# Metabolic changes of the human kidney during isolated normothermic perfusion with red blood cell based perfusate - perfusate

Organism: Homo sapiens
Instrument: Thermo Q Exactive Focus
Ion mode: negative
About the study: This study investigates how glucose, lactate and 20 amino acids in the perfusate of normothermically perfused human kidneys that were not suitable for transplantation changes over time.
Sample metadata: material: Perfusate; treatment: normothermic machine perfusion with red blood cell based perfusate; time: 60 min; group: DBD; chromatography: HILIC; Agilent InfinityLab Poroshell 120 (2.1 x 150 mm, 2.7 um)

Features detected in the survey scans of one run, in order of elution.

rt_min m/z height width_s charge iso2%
5.51 191.959 1.2e5 37 - -
5.51 218.876 1.1e5 164 - -
5.51 377.113 6.3e4 34 - -
5.52 214.946 8.6e4 30 - -
5.52 217.012 6.1e4 30 - -
5.52 191.062 1.1e5 31 - -
5.53 90.019 8.7e4 37 - -
5.53 162.913 4.9e4 63 - -
5.53 71.014 3.9e4 14 - -
5.54 145.077 1.4e5 287 - -
5.54 253.119 5.1e4 40 - -
5.54 134.030 3.9e4 28 - -
5.54 173.034 3.4e4 23 - -
5.54 185.012 2.8e5 53 - -
5.54 221.012 8.5e4 26 - -
5.54 270.975 5.8e4 12 - -
5.54 163.008 5.7e4 74 - -
5.54 315.253 5.0e4 17 - -
5.54 158.046 3.4e4 26 - -
5.55 170.082 1.4e5 48 - -
5.55 213.004 7.5e4 42 - -
5.55 141.923 5.1e4 31 - -
5.55 217.956 4.8e4 20 - -
5.55 254.124 3.7e4 28 - -
5.55 262.006 3.2e4 25 - -
5.55 227.032 3.2e4 23 - -
5.55 118.031 1.6e5 23 - -
5.56 162.982 6.4e4 448 - -
5.56 159.075 9.9e4 259 - -
5.56 195.066 6.3e4 16 - -
5.56 290.999 4.1e4 16 - -
5.57 246.978 5.4e4 22 - -
5.57 188.052 2.1e5 37 - -
5.57 183.934 7.2e4 162 - -
5.58 92.010 1.5e5 4 - -
5.58 251.115 6.3e4 38 - -
5.58 287.989 6.3e4 29 - -
5.58 249.078 4.0e4 32 - -
5.58 189.981 3.0e4 28 - -
5.58 255.993 3.0e4 16 - -
5.59 379.120 1.7e5 48 - -
5.59 203.045 6.8e4 32 - -
5.59 89.042 4.6e4 11 - -
5.59 277.073 4.0e4 20 - -
5.59 346.944 3.7e4 2 - -
5.59 185.996 3.1e4 4 - -
5.59 313.051 3.1e4 25 - -
5.59 319.152 5.0e4 24 - -
5.59 118.927 4.2e4 3 - -
5.59 89.007 4.1e4 5 - -
5.60 89.046 2.4e5 4 - -
5.60 167.837 1.3e5 46 - -
5.60 92.058 1.5e5 3 - -
5.60 235.120 6.0e4 271 - -
5.60 272.097 5.0e4 63 - -
5.60 211.008 3.6e4 19 - -
5.61 149.993 2.1e5 59 - -
5.62 89.047 2.3e5 6 - -
5.62 316.061 5.9e4 16 - -
5.62 191.107 4.7e4 95 - -
5.62 132.923 3.3e4 8 - -
5.63 349.074 1.7e5 218 - -
5.63 151.061 1.5e5 68 - -
5.63 151.990 6.7e4 54 - -
5.63 128.011 5.9e4 46 - -
5.63 239.103 5.4e4 8 - -
5.63 177.051 3.0e4 31 - -
5.64 181.063 1.4e5 30 - -
5.64 205.051 8.1e4 30 - -
5.64 243.968 4.3e4 26 - -
5.64 186.923 4.0e4 30 - -
5.64 248.080 3.9e4 3 - -
5.65 115.021 2.1e5 16 - -
5.65 118.927 3.9e4 10 - -
5.65 89.002 2.2e5 3 - -
5.65 92.011 1.4e5 4 - -
5.65 158.956 9.2e4 296 - -
5.65 217.853 4.2e4 33 - -
5.65 186.974 3.1e4 5 - -
5.66 138.037 6.6e4 35 - -
5.66 117.034 4.5e4 27 - -
5.66 149.108 2.6e5 255 - -
5.66 187.001 3.8e4 26 - -
5.67 89.001 1.6e5 2 - -
5.67 92.058 1.2e5 8 - -
5.67 195.077 4.5e4 4 - -
5.68 92.011 1.1e5 4 - -
5.68 285.270 3.9e4 10 - -
5.68 207.139 3.4e4 18 - -
5.69 194.093 5.7e4 252 - -
5.72 125.900 3.0e4 5 - -
5.73 89.047 1.9e5 5 - -
5.73 89.046 1.6e5 3 - -
5.74 89.001 1.7e5 4 - -
5.77 105.019 4.8e4 49 - -
5.79 89.002 1.7e5 3 - -
5.79 157.011 6.4e4 109 - -
5.79 89.006 3.4e4 3 - -
5.79 133.031 8.0e4 101 - -
5.80 92.011 9.7e4 3 - -
5.81 308.088 5.2e4 25 - -
5.82 118.005 4.9e4 303 - -
5.83 89.006 3.0e4 4 - -
5.83 136.041 3.2e4 7 - -
5.83 125.900 3.2e4 5 - -
5.84 89.047 1.4e5 3 - -
5.84 89.001 1.0e5 3 - -
5.84 92.058 9.7e4 12 - -
5.85 115.021 1.4e5 21 - -
5.90 89.002 1.3e5 11 - -
5.90 92.010 8.5e4 17 - -
5.92 118.927 3.6e4 65 - -
5.93 135.093 7.6e4 108 - -
5.93 221.104 2.0e5 306 - -
5.93 105.019 4.4e4 3 - -
5.94 92.059 6.1e4 3 - -
5.96 142.051 4.1e4 35 - -
5.97 311.295 3.0e4 60 - -
6.00 125.900 3.4e4 6 - -
6.01 150.111 3.1e4 64 - -
6.02 248.079 4.0e4 2 - -
6.04 155.874 4.6e4 83 - -
6.04 89.002 1.0e5 2 - -
6.04 92.058 5.9e4 10 - -
6.06 105.019 3.9e4 2 - -
6.07 89.047 9.5e4 9 - -
6.09 92.011 5.3e4 7 - -
6.09 105.019 4.1e4 2 - -
6.10 132.027 4.0e4 83 - -
6.11 160.022 4.2e4 58 - -
6.13 127.001 1.1e5 27 - -
6.15 132.012 1.3e5 50 - -
6.18 89.046 8.3e4 6 - -
6.19 89.001 8.2e4 5 - -
6.20 105.019 4.5e4 16 - -
6.21 89.002 6.6e4 3 - -
6.21 193.071 3.0e4 4 - -
6.24 89.001 7.2e4 3 - -
6.26 210.088 1.5e5 281 - -
6.27 89.002 7.3e4 7 - -
6.28 89.047 7.3e4 3 - -
6.28 92.058 4.1e4 16 - -
6.30 92.011 4.3e4 10 - -
6.32 89.047 6.4e4 4 - -
6.33 105.047 3.1e4 4 - -
6.34 89.046 6.9e4 8 - -
6.46 263.103 5.5e4 34 - -
6.46 92.011 3.9e4 15 - -
6.49 89.002 5.8e4 6 - -
6.49 151.040 4.9e4 45 - -
6.51 357.937 3.4e4 27 - -
6.53 127.001 1.3e5 25 - -
6.60 89.047 4.2e4 3 - -
6.61 89.002 5.3e4 6 - -
6.61 92.011 3.3e4 5 - -
6.62 193.071 4.0e4 16 - -
6.64 201.057 2.7e5 41 1 -
6.64 200.061 6.6e4 42 - -
6.68 105.047 5.7e4 30 - -
6.68 204.067 1.7e5 42 - -
6.70 89.002 4.7e4 16 - -
6.70 215.054 3.1e4 24 - -
6.71 203.071 3.8e4 35 - -
6.72 185.043 7.4e4 33 - -
6.72 125.900 3.1e4 7 - -
6.82 247.892 3.5e4 68 - -
6.94 96.986 8.9e4 319 - -
6.94 135.045 5.1e4 419 - -
6.94 89.002 3.2e4 6 - -
6.97 245.894 2.4e5 91 - -
6.99 101.981 3.5e4 81 - -
7.03 147.004 4.4e4 149 - -
7.39 283.093 1.2e5 45 - -
7.43 280.083 4.6e4 35 - -
7.44 140.986 8.0e4 107 - -
7.46 286.103 6.0e4 39 - -
7.46 277.073 5.1e4 47 - -
7.48 165.837 1.2e5 66 - -
7.52 105.989 3.3e4 117 - -
7.55 246.991 4.8e4 19 - -
7.57 127.001 2.5e5 75 - -
7.58 332.084 1.1e5 72 - -
7.58 232.105 3.5e4 35 - -
7.58 107.016 3.2e4 65 - -
7.60 244.897 3.8e4 64 - -
7.65 116.972 4.4e4 95 - -
7.67 231.081 1.5e5 39 - -
7.67 190.859 1.3e5 90 - -
7.67 247.040 4.3e4 28 - -
7.71 245.043 1.3e5 44 - -
7.71 192.856 8.5e4 63 - -
7.72 225.061 8.3e4 39 - -
7.72 209.067 5.5e4 54 - -
7.72 283.029 3.8e4 41 - -
7.74 278.981 1.7e5 64 - -
7.76 149.055 2.2e5 56 - -
7.78 217.878 5.8e4 70 - -
7.78 245.062 2.4e5 58 1 -
7.78 272.062 1.4e5 51 - -
7.78 379.145 1.3e5 32 - -
7.78 270.092 9.7e4 34 - -
7.78 289.050 7.5e4 54 - -
7.78 286.001 4.6e4 48 - -
7.79 352.045 4.5e4 27 - -
7.81 217.039 2.7e5 47 - -
7.81 224.073 2.2e5 41 - -
7.81 193.062 1.4e5 2 - -
7.81 220.040 1.2e5 50 - -
7.81 186.045 1.1e5 3 - -
7.81 189.055 1.1e5 2 - -
7.81 102.028 3.8e4 45 - -
7.81 164.839 3.8e4 5 - -
7.82 280.987 3.7e4 34 - -
7.82 219.037 8.5e4 47 - -
7.83 241.084 1.5e5 48 - -
7.83 74.024 1.2e5 56 - -
7.83 378.149 3.4e4 27 - -
7.83 327.100 5.9e4 40 - -
7.83 376.134 3.0e4 26 - -
7.85 365.139 8.5e4 39 - -
7.85 143.991 4.2e4 81 - -
7.85 119.000 3.5e4 48 - -
7.85 380.169 5.5e4 28 - -
7.85 372.183 4.3e4 36 - -
7.86 220.049 2.1e5 46 - -
7.86 223.080 5.1e4 41 - -
7.87 373.125 1.3e5 35 - -
7.87 247.068 1.2e5 53 - -
7.87 247.124 4.2e4 39 - -
7.87 123.048 1.9e5 51 - -
7.87 242.087 1.8e5 50 - -
7.87 143.035 1.1e5 59 - -
7.87 279.984 4.4e4 46 - -
7.87 264.072 4.3e4 36 - -
7.87 161.935 3.1e4 51 - -
7.88 244.058 1.7e5 48 - -
7.88 113.024 1.0e5 58 - -
7.88 168.089 3.3e4 54 - -
7.89 218.033 9.4e4 46 - -
7.89 124.066 6.9e4 52 - -
7.89 267.079 3.2e4 44 - -
7.90 143.023 4.9e4 41 - -
7.90 281.991 4.6e4 47 - -
7.90 163.052 3.7e4 56 - -
7.90 367.104 3.4e4 34 - -
7.91 180.059 2.8e5 53 - -
7.92 136.051 5.8e4 54 - -
7.92 71.014 5.8e4 60 - -
7.92 250.099 3.5e4 46 - -
7.94 161.045 1.7e5 57 - -
7.94 275.108 9.1e4 88 - -
7.94 243.090 4.6e4 43 - -
7.94 247.101 3.3e4 34 - -
7.95 243.055 1.9e5 52 - -
7.95 184.073 1.7e5 50 - -
7.95 187.080 4.2e4 50 - -
7.97 154.062 5.7e4 50 - -
7.97 167.083 4.7e4 54 - -
7.97 105.017 4.5e4 78 - -
7.98 250.076 4.6e4 39 - -
7.99 278.118 5.4e4 31 - -
7.99 119.069 3.6e4 12 - -
8.00 84.009 2.7e5 214 - -
8.00 156.912 6.8e4 49 - -
8.00 178.944 3.0e4 40 - -
8.02 185.093 8.4e4 54 - -
8.02 246.075 3.1e4 8 - -
8.03 181.063 2.5e5 54 - -
8.03 371.159 9.1e4 37 - -
8.03 183.069 7.0e4 52 - -
8.04 118.041 2.7e5 54 - -
8.04 160.935 2.2e5 141 - -
8.04 164.055 4.5e4 52 - -
8.04 125.900 3.3e4 6 - -
8.04 159.939 9.5e4 141 - -
8.04 123.027 3.6e4 28 - -
8.05 244.094 1.1e5 47 - -
8.05 105.038 2.2e5 55 - -
8.05 162.049 3.6e4 55 - -
8.05 117.049 3.2e4 38 - -
8.06 149.045 3.4e4 50 - -
8.07 286.025 1.1e5 62 - -
8.07 149.097 4.4e4 17 - -
8.09 350.154 5.8e4 22 - -
8.09 246.100 4.3e4 47 - -
8.09 372.129 4.6e4 41 - -
8.09 271.103 4.1e4 19 - -
8.10 240.080 1.8e5 50 - -
8.10 281.098 6.5e4 12 - -
8.10 167.021 4.8e4 12 - -
8.11 147.066 1.7e5 18 - -
8.11 218.103 1.6e5 14 1 -
8.11 229.144 6.4e4 11 - -
8.14 125.900 3.1e4 2 - -
8.14 187.092 3.3e4 24 - -
8.14 246.073 3.1e4 19 - -
8.16 199.969 3.7e4 18 - -
8.17 374.145 7.5e4 23 - -
8.17 119.000 3.5e4 18 - -
8.18 152.996 1.2e5 14 - -
8.18 125.900 3.3e4 4 - -
8.21 223.028 2.4e5 14 - -
8.21 160.061 1.4e5 17 - -
8.21 75.009 9.3e4 29 - -
8.21 368.124 4.2e4 21 - -
8.21 287.082 4.1e4 43 - -
8.22 171.041 4.8e4 15 - -
8.22 263.074 4.5e4 25 - -
8.23 283.078 4.2e4 50 - -
8.24 279.089 7.6e4 27 - -
8.24 229.119 2.3e5 9 1 -
8.24 116.035 1.2e5 16 - -
8.24 266.088 7.2e4 32 - -
8.24 280.997 7.1e4 30 - -
8.25 332.129 4.6e4 8 - -
8.25 209.041 3.6e4 9 - -
8.26 125.900 3.8e4 4 - -
8.27 213.013 9.9e4 8 - -
8.27 292.115 9.6e4 13 - -
8.27 328.124 7.4e4 10 - -
8.27 227.077 5.4e4 21 - -
8.27 119.069 3.7e4 25 - -
8.28 210.038 7.9e4 8 - -
8.28 309.101 4.7e4 7 - -
8.29 163.061 5.9e4 29 - -
8.29 311.108 3.8e4 7 - -
8.29 370.124 3.8e4 24 - -
8.29 185.993 4.6e4 5 - -
8.29 119.000 3.5e4 11 - -
8.31 369.120 1.4e5 24 - -
8.31 376.164 8.6e4 22 - -
8.31 370.140 7.8e4 20 - -
8.31 315.142 7.7e4 8 - -
8.31 285.045 2.4e5 35 - -
8.31 227.960 2.3e5 7 - -
8.31 308.098 1.5e5 7 - -
8.31 415.121 7.7e4 6 - -
8.31 284.049 6.1e4 32 - -
8.31 282.099 5.0e4 29 - -
8.32 242.096 4.9e4 26 - -
8.32 306.993 3.1e4 29 - -
8.34 203.053 5.5e4 32 - -
8.34 125.900 3.5e4 6 - -
8.35 372.140 4.0e4 17 - -
8.36 127.076 1.0e5 8 - -
8.36 346.150 3.6e4 15 - -
8.38 215.129 5.2e4 10 - -
8.38 316.170 3.6e4 31 - -
8.40 270.034 6.4e4 10 - -
8.40 147.045 4.9e4 17 - -
8.41 326.088 1.7e5 19 - -
8.41 367.135 8.6e4 7 - -
8.41 284.982 9.2e4 8 - -
8.41 372.164 3.2e4 7 - -
8.42 141.067 1.2e5 21 - -
8.42 365.120 4.1e4 7 - -
8.42 138.860 3.6e4 128 - -
8.42 246.074 3.0e4 19 - -
8.43 267.060 4.0e4 7 - -
8.47 125.900 4.2e4 14 - -
8.47 144.066 4.0e4 22 - -
8.47 119.070 3.4e4 4 - -
8.49 209.012 3.3e4 19 - -
8.51 150.017 4.0e4 7 - -
8.51 119.000 3.6e4 25 - -
8.52 191.031 5.1e4 8 - -
8.52 125.900 4.1e4 2 - -
8.55 140.986 8.7e4 30 - -
8.55 152.996 3.2e4 13 - -
8.57 173.045 4.8e4 13 - -
8.60 115.921 6.7e4 38 - -
8.60 147.946 3.0e4 75 - -
8.61 417.173 3.4e4 20 - -
8.62 212.090 8.1e4 25 - -
8.62 356.098 4.2e4 8 - -
8.62 125.900 3.9e4 7 - -
8.62 131.084 3.3e4 20 - -
8.62 230.012 3.1e4 16 - -
8.63 213.004 3.1e4 90 - -
8.63 250.068 6.3e4 21 - -
8.65 195.905 1.5e5 61 - -
8.65 131.035 7.0e4 22 - -
8.65 196.903 4.4e4 30 - -
8.65 119.070 3.5e4 12 - -
8.65 187.072 2.5e5 23 1 -
8.65 226.075 6.3e4 17 - -
8.65 472.142 3.1e4 20 - -
8.66 223.028 5.8e4 10 - -
8.66 207.038 3.5e4 8 - -
8.67 119.001 3.2e4 6 - -
8.68 192.911 5.3e4 32 - -
8.70 123.902 1.1e5 86 - -
8.71 180.956 3.6e4 94 - -
8.71 125.900 3.1e4 5 - -
8.72 140.986 7.4e4 5 - -
8.74 125.900 3.9e4 4 - -
8.79 116.035 4.5e4 19 - -
8.79 125.900 3.6e4 3 - -
8.80 287.081 8.3e4 30 - -
8.80 119.069 3.4e4 3 - -
